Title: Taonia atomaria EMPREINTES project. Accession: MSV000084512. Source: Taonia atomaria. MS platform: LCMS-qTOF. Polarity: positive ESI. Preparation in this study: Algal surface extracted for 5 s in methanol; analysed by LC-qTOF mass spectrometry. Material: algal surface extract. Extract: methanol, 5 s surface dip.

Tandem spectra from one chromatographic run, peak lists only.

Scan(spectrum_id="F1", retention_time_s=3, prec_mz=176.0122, ms2={62.9840: 5, 72.9753: 4, 78.9893: 26, 97.0078: 100, 106.9949: 77, 116.9814: 38, 125.0091: 46, 130.0151: 5, 148.0271: 8, 153.0061: 4})

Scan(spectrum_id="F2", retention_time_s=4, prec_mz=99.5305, ms2={56.9418: 18, 59.0276: 23, 60.0237: 66, 78.9914: 6, 80.9673: 7, 88.0202: 9, 96.0079: 8, 97.0076: 100})

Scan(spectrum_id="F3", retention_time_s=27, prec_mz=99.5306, ms2={56.9415: 24, 59.0282: 20, 60.0238: 58, 78.9896: 5, 80.9675: 6, 88.0202: 7, 97.0082: 100})

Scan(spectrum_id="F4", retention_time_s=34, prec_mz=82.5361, ms2={60.0241: 6, 71.0170: 24, 80.0275: 100, 81.0256: 9})

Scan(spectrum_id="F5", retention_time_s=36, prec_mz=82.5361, ms2={58.9763: 8, 69.0132: 5, 71.0167: 25, 72.0168: 6, 76.9995: 7, 78.0236: 6, 80.0272: 100, 81.0264: 20})

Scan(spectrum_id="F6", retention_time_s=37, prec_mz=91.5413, ms2={58.9763: 6, 62.0049: 5, 71.0168: 44, 80.0274: 100, 81.0269: 10, 82.0077: 7, 89.0369: 14})

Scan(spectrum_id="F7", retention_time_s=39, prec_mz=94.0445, ms2={58.9764: 25, 71.0168: 31, 76.9995: 22, 80.0274: 100, 81.0268: 17, 82.0070: 5, 89.0368: 42, 92.0413: 5})

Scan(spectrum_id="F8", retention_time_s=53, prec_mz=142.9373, ms2={56.9415: 56, 79.0103: 11, 88.0199: 100, 97.0289: 97, 99.0040: 6, 102.0143: 7, 111.0429: 8, 118.0406: 8, 120.0291: 14})

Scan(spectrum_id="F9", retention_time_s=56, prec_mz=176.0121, ms2={78.9894: 21, 97.0078: 100, 106.9949: 86, 116.9813: 42, 125.0091: 64, 130.0151: 6, 134.9945: 5, 143.0215: 5, 146.0390: 5, 148.0269: 12, 153.0063: 6})

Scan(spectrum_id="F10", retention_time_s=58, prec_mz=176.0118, ms2={72.9755: 4, 78.9894: 23, 88.9783: 4, 97.0078: 100, 106.9950: 89, 116.9813: 48, 125.0092: 61, 130.0150: 7, 134.9945: 5, 143.0211: 6, 146.0383: 4, 148.0271: 11, 153.0064: 7})

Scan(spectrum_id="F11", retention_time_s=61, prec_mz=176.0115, ms2={62.9840: 4, 78.9893: 25, 97.0078: 100, 106.9949: 84, 116.9813: 44, 125.0090: 56, 130.0151: 7, 143.0212: 4, 148.0271: 9, 153.0059: 5})

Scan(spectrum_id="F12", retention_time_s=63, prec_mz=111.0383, ms2={56.9416: 100, 74.9658: 7, 87.0007: 7, 97.0073: 11, 105.0157: 6})

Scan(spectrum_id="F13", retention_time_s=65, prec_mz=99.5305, ms2={44.9977: 6, 56.9415: 20, 59.0274: 8, 60.0239: 100, 85.8683: 8, 97.0076: 83})

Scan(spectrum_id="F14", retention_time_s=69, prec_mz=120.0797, ms2={53.0118: 5, 56.9415: 5, 77.0301: 5, 78.9896: 5, 88.0197: 6, 91.0521: 18, 93.0687: 15, 97.0078: 60, 102.0144: 5, 103.0563: 100, 104.0599: 6})

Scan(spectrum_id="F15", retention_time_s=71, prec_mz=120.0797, ms2={53.0115: 5, 56.9415: 4, 77.0293: 5, 78.9893: 5, 88.0199: 5, 91.0521: 16, 93.0685: 14, 97.0078: 58, 102.0145: 4, 103.0562: 100, 104.0597: 7})

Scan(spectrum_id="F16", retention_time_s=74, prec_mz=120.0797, ms2={53.0111: 4, 56.9414: 6, 77.0297: 6, 78.9890: 8, 88.0201: 10, 91.0521: 13, 93.0688: 12, 97.0077: 100, 102.0145: 10, 103.0563: 98, 104.0596: 6, 118.0405: 4})

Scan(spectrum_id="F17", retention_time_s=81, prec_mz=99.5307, ms2={56.9407: 14, 58.0430: 5, 60.0242: 34, 78.9899: 5, 83.0780: 5, 97.0077: 100})

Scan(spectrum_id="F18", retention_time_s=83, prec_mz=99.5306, ms2={56.9414: 15, 59.0284: 21, 60.0238: 35, 80.9863: 14, 97.0078: 100})

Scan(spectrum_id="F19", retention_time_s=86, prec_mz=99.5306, ms2={56.9415: 19, 60.0234: 32, 78.9899: 8, 97.0073: 100})

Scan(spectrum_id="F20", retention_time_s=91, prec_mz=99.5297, ms2={56.9417: 16, 57.0460: 5, 58.0430: 10, 60.0242: 38, 80.9666: 16, 97.0075: 100})

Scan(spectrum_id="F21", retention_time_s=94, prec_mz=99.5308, ms2={56.9412: 10, 58.0426: 6, 59.0280: 18, 60.0239: 25, 80.9670: 6, 97.0079: 100})

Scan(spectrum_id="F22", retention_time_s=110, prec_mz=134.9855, ms2={56.9414: 100, 58.0431: 6, 71.0170: 25, 74.9657: 8, 80.0273: 66, 81.0268: 14, 89.0369: 40, 92.0420: 14, 94.0442: 13, 97.0076: 6, 111.0014: 5, 116.9713: 11})

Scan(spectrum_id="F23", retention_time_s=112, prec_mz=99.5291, ms2={56.9413: 31, 59.0276: 8, 60.0233: 25, 80.9672: 9, 97.0083: 100})

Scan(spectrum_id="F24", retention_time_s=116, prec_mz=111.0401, ms2={56.9414: 100, 74.9648: 5, 87.0012: 5, 96.0089: 17, 97.0284: 13, 108.9618: 6})

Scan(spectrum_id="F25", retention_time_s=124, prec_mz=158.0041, ms2={56.9414: 100, 58.0427: 14, 74.9651: 8, 84.9551: 66, 97.0078: 33, 97.9915: 9, 102.9720: 17, 106.9945: 10, 108.9613: 5, 113.0408: 7, 116.0071: 5, 116.9811: 8, 120.9873: 10, 123.1236: 5, 125.0089: 27, 130.9889: 12, 131.9817: 7, 134.0200: 14, 138.9998: 75})

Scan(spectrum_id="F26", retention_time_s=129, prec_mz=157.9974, ms2={56.9413: 100, 58.0429: 37, 74.9655: 8, 84.9548: 84, 97.0077: 37, 97.9920: 9, 99.0444: 5, 102.9724: 22, 106.9945: 18, 108.9623: 13, 113.0399: 12, 114.0489: 5, 116.0067: 7, 116.9819: 11, 120.9870: 22, 122.0461: 6, 125.0087: 33, 126.9740: 6, 130.9891: 20, 131.9830: 8, 134.0198: 10, 138.9992: 97})

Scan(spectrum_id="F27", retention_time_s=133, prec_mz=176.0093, ms2={62.9840: 5, 78.9894: 28, 97.0078: 100, 106.9950: 81, 116.9815: 41, 125.0091: 48, 130.0151: 5, 148.0273: 8, 153.0064: 5})

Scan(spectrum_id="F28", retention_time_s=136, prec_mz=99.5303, ms2={55.0290: 8, 56.9414: 14, 59.0276: 13, 60.0237: 35, 62.9112: 5, 78.9894: 13, 97.0078: 100})

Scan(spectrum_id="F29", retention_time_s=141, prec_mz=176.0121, ms2={62.9840: 5, 72.9754: 4, 78.9893: 29, 97.0079: 100, 106.9950: 83, 116.9815: 44, 125.0094: 49, 130.0151: 5, 148.0274: 8, 153.0066: 4})

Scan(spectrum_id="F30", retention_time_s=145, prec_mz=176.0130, ms2={62.9840: 5, 78.9894: 27, 97.0079: 100, 106.9949: 76, 116.9814: 40, 125.0091: 46, 130.0152: 5, 148.0271: 7, 153.0063: 4})

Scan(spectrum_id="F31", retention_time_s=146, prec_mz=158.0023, ms2={56.9416: 100, 58.0429: 34, 60.0241: 5, 74.9654: 9, 84.9549: 93, 92.9841: 5, 97.0078: 50, 97.9921: 13, 98.9842: 5, 102.9727: 12, 106.9946: 9, 108.9613: 10, 113.0399: 12, 120.9859: 16, 122.0476: 6, 125.0086: 26, 126.9748: 9, 130.9888: 19, 131.9821: 5, 134.0194: 17, 138.9995: 95, 142.9719: 7})

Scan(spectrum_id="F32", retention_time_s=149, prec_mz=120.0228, ms2={56.9418: 7, 78.9897: 10, 88.0202: 10, 97.0078: 100, 97.0288: 12, 102.0147: 13})

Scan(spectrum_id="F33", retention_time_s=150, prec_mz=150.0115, ms2={56.9413: 10, 71.9401: 5, 78.9894: 20, 80.9861: 12, 87.0004: 10, 88.0103: 16, 88.9782: 9, 90.9751: 5, 96.0093: 16, 97.0078: 100, 99.0038: 29, 104.0110: 10, 106.9949: 4, 113.9681: 7, 117.0194: 7, 120.0290: 7, 122.0252: 49, 123.0200: 8, 125.0089: 8, 132.0106: 11, 145.0165: 5, 148.0273: 5})

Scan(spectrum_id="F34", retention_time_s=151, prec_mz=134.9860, ms2={56.9417: 100, 71.0168: 20, 74.9655: 6, 80.0273: 61, 81.0273: 8, 83.0328: 8, 89.0370: 34, 92.0415: 9, 94.0439: 12, 97.0073: 7, 116.9708: 8})

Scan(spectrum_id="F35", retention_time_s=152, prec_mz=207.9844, ms2={84.9551: 71, 102.9726: 7, 120.9865: 15, 125.0097: 5, 125.9931: 13, 138.9997: 74, 144.0052: 9, 145.0155: 8, 156.9837: 20, 162.0170: 15, 163.0275: 8, 165.0245: 5, 166.9678: 16, 174.9945: 73, 183.0012: 5, 184.9782: 100, 185.9781: 6, 186.9783: 5, 193.0056: 7, 198.0102: 4, 202.9886: 16})

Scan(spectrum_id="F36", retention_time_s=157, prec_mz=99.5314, ms2={56.9414: 7, 59.0276: 9, 60.0236: 15, 97.0076: 100})

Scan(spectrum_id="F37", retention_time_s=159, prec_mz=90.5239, ms2={56.9413: 100})

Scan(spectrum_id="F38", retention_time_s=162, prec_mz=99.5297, ms2={56.9412: 6, 59.0277: 16, 60.0241: 34, 62.9106: 5, 78.9890: 9, 80.9657: 5, 88.0198: 8, 97.0080: 100})

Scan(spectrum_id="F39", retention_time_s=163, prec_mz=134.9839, ms2={56.9415: 100, 71.0169: 16, 72.0167: 4, 74.9657: 8, 80.0275: 56, 81.0267: 7, 89.0372: 33, 90.0368: 4, 94.0443: 8, 97.0083: 7, 116.9722: 5, 118.0413: 5})

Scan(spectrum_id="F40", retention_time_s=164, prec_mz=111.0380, ms2={56.9414: 100, 74.9649: 7, 87.0001: 12, 96.0096: 13, 97.0287: 8})

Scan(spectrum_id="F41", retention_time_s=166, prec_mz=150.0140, ms2={56.9416: 12, 78.9893: 21, 80.9860: 11, 87.0002: 10, 88.0103: 12, 88.9782: 8, 96.0095: 19, 97.0077: 100, 97.0284: 4, 99.0041: 27, 104.0106: 12, 105.0172: 4, 106.9946: 5, 113.9679: 11, 117.0190: 5, 120.0292: 10, 122.0253: 43, 123.0201: 6, 125.0088: 9, 132.0104: 5, 148.0268: 5})

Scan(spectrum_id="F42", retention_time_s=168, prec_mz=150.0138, ms2={56.9414: 12, 78.9894: 21, 80.9861: 15, 87.0006: 8, 88.0104: 18, 88.9785: 7, 90.9747: 6, 96.0093: 15, 97.0078: 100, 99.0037: 36, 104.0110: 15, 105.0169: 5, 106.9954: 5, 108.9617: 4, 113.9681: 10, 117.0189: 5, 120.0295: 11, 122.0252: 51, 123.0199: 6, 125.0089: 10, 132.0107: 10, 148.0269: 7})

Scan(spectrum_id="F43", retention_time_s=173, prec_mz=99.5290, ms2={56.9411: 26, 59.0282: 13, 60.0235: 24, 62.9104: 6, 97.0080: 100})

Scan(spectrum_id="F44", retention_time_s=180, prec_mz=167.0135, ms2={80.9386: 35, 84.9550: 100, 88.0103: 27, 97.0079: 29, 99.0039: 47, 104.0109: 30, 110.0124: 27, 111.9984: 26, 116.9714: 68, 118.0405: 22, 121.0062: 17, 122.0255: 78, 123.0197: 19, 126.9577: 16, 128.0260: 21, 132.0111: 61, 134.9845: 19, 138.9995: 82, 139.9902: 37, 144.9695: 40, 146.0383: 44, 150.0228: 100})

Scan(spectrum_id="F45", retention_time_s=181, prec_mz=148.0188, ms2={78.9893: 26, 80.9861: 6, 86.0141: 6, 88.0104: 4, 88.9787: 16, 93.0193: 6, 97.0080: 100, 99.0044: 17, 104.0111: 7, 120.0296: 16, 122.0257: 27, 123.0203: 6, 125.0095: 10, 130.0151: 9})

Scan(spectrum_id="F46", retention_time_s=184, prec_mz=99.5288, ms2={56.9418: 17, 60.0238: 17, 88.0188: 12, 97.0076: 100})

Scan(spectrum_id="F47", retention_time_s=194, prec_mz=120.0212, ms2={56.9414: 9, 78.9895: 7, 88.0199: 9, 97.0076: 100, 97.0285: 11, 102.0144: 10})

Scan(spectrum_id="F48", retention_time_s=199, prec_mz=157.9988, ms2={56.9415: 100, 58.0425: 25, 72.9262: 4, 84.9549: 82, 90.9448: 4, 97.0078: 40, 97.9916: 13, 100.0299: 4, 102.9720: 14, 106.9948: 18, 108.9627: 8, 113.0405: 8, 116.0074: 5, 116.9707: 10, 120.9863: 13, 122.0468: 7, 125.0084: 33, 126.9765: 15, 130.9890: 19, 131.9821: 8, 134.0192: 11, 138.9995: 100})

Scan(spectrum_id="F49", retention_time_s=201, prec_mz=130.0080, ms2={56.9415: 56, 68.9797: 7, 72.9262: 5, 74.9659: 5, 77.9908: 10, 79.0106: 9, 86.0026: 4, 87.0003: 64, 88.0200: 53, 95.0106: 7, 96.0088: 100, 97.0283: 79, 105.0169: 16, 113.9680: 41, 122.0255: 5, 126.9769: 4})

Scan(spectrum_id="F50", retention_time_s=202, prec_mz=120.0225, ms2={56.9415: 7, 78.9891: 6, 88.0198: 9, 97.0076: 100, 97.0285: 14, 102.0149: 9})

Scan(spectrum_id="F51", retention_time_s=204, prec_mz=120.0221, ms2={56.9416: 6, 78.9895: 8, 88.0199: 10, 97.0079: 100, 97.0283: 14, 102.0146: 10})

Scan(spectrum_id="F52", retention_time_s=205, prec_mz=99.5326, ms2={56.9411: 15, 60.0238: 30, 80.9668: 7, 97.0074: 100})

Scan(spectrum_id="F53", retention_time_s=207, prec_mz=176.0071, ms2={62.9839: 5, 78.9893: 26, 97.0078: 100, 106.9949: 74, 116.9813: 37, 125.0091: 47, 130.0152: 5, 148.0270: 8, 153.0065: 4})

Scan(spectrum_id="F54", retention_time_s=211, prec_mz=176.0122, ms2={62.9840: 5, 78.9893: 27, 97.0077: 100, 106.9949: 80, 116.9813: 39, 125.0091: 47, 130.0152: 6, 148.0274: 7})

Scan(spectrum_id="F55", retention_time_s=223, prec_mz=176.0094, ms2={62.9841: 5, 78.9894: 27, 97.0079: 100, 106.9949: 81, 116.9814: 42, 125.0090: 47, 130.0153: 6, 148.0270: 8, 153.0062: 5})

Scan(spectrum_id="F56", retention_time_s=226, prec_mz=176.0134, ms2={62.9841: 5, 78.9894: 28, 97.0078: 100, 106.9949: 85, 116.9813: 41, 125.0091: 50, 130.0152: 6, 148.0270: 8})

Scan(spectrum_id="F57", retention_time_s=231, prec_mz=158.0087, ms2={56.9416: 86, 58.0426: 35, 74.9652: 9, 84.9551: 90, 97.0079: 41, 97.9911: 14, 102.9727: 12, 104.0327: 7, 105.0414: 7, 106.9950: 15, 108.9620: 9, 113.0401: 9, 116.0069: 6, 116.9716: 8, 120.9871: 19, 125.0088: 31, 126.9759: 9, 130.9890: 16, 131.9819: 7, 134.0198: 13, 138.9997: 100, 143.0212: 5})

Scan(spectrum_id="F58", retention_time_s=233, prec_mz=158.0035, ms2={56.9415: 100, 58.0430: 36, 84.9550: 84, 97.0078: 45, 97.9691: 7, 102.9725: 10, 106.9950: 13, 108.9613: 7, 113.0401: 11, 116.9799: 9, 120.9864: 16, 125.0091: 26, 126.9754: 10, 130.9897: 14, 131.9817: 11, 134.0195: 5, 138.9993: 75, 154.9729: 5})

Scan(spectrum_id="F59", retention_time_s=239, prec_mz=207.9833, ms2={84.9550: 94, 97.9693: 5, 102.9725: 9, 120.9868: 14, 125.9924: 13, 138.9995: 79, 144.0051: 10, 145.0153: 5, 156.9832: 28, 158.9994: 7, 162.0170: 22, 163.0275: 11, 166.9680: 19, 167.9870: 5, 174.9938: 76, 175.9937: 4, 176.9894: 6, 184.9782: 100, 186.9747: 7, 193.0052: 6, 202.9876: 17})

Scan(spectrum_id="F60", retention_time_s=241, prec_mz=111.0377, ms2={56.9414: 100, 74.9652: 6, 88.0196: 7, 96.0092: 20, 97.0286: 11, 108.9609: 4})

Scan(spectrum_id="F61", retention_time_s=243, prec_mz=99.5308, ms2={56.9417: 16, 60.0234: 26, 69.0197: 4, 80.9669: 8, 97.0077: 100})

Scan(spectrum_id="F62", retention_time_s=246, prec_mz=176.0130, ms2={62.9841: 5, 78.9895: 27, 97.0080: 100, 106.9950: 76, 116.9814: 37, 125.0092: 44, 130.0152: 5, 148.0275: 7})

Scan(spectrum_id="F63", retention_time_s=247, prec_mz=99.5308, ms2={55.0292: 7, 56.9418: 15, 59.0288: 15, 60.0238: 33, 80.9674: 10, 97.0084: 100})
